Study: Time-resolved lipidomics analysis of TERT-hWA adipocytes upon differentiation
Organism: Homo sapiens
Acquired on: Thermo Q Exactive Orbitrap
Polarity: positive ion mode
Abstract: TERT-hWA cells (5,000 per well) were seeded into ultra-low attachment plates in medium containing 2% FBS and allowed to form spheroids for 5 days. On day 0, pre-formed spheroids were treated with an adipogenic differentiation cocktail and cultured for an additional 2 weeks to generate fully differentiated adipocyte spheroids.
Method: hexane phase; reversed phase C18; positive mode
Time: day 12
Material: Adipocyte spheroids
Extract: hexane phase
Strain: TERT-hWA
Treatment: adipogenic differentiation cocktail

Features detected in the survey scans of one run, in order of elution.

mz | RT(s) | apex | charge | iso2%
709.826 | 940 | 5.3e4 | - | -
252.997 | 940 | 5.1e4 | - | -
334.332 | 940 | 5.1e4 | - | -
351.330 | 940 | 4.9e4 | - | -
733.614 | 943 | 3.1e5 | - | -
481.332 | 943 | 1.1e5 | - | -
675.555 | 943 | 1.0e5 | - | -
554.463 | 943 | 6.3e4 | - | -
847.740 | 946 | 1.6e5 | - | -
575.505 | 946 | 1.2e5 | - | -
465.378 | 946 | 5.1e4 | - | -
778.578 | 948 | 2.9e5 | 1 | -
848.738 | 948 | 1.7e5 | - | -
799.507 | 948 | 1.5e5 | - | -
743.560 | 948 | 1.1e5 | - | -
913.729 | 948 | 7.3e4 | - | -
348.990 | 948 | 6.2e4 | - | -
350.987 | 948 | 5.9e4 | - | -
470.813 | 948 | 5.4e4 | - | -
829.729 | 951 | 1.4e5 | 1 | -
783.535 | 951 | 1.2e5 | - | -
573.488 | 951 | 8.3e4 | - | -
549.488 | 954 | 3.4e5 | 1 | -
821.723 | 954 | 3.3e5 | 1 | -
547.473 | 954 | 1.9e5 | - | -
786.662 | 954 | 1.1e5 | 1 | -
853.770 | 954 | 6.0e4 | - | -
402.825 | 954 | 5.9e4 | - | -
318.191 | 954 | 5.0e4 | - | -
810.719 | 956 | 3.6e5 | 1 | -
791.618 | 956 | 6.5e4 | - | -
893.722 | 959 | 4.4e5 | 1 | -
817.689 | 959 | 4.3e5 | 1 | -
846.756 | 959 | 1.0e5 | - | -
835.604 | 959 | 7.5e4 | - | -
909.693 | 962 | 9.4e4 | - | -
777.680 | 962 | 8.9e4 | - | -
896.798 | 962 | 6.1e4 | - | -
311.256 | 962 | 5.3e4 | - | -
310.913 | 962 | 5.0e4 | - | -
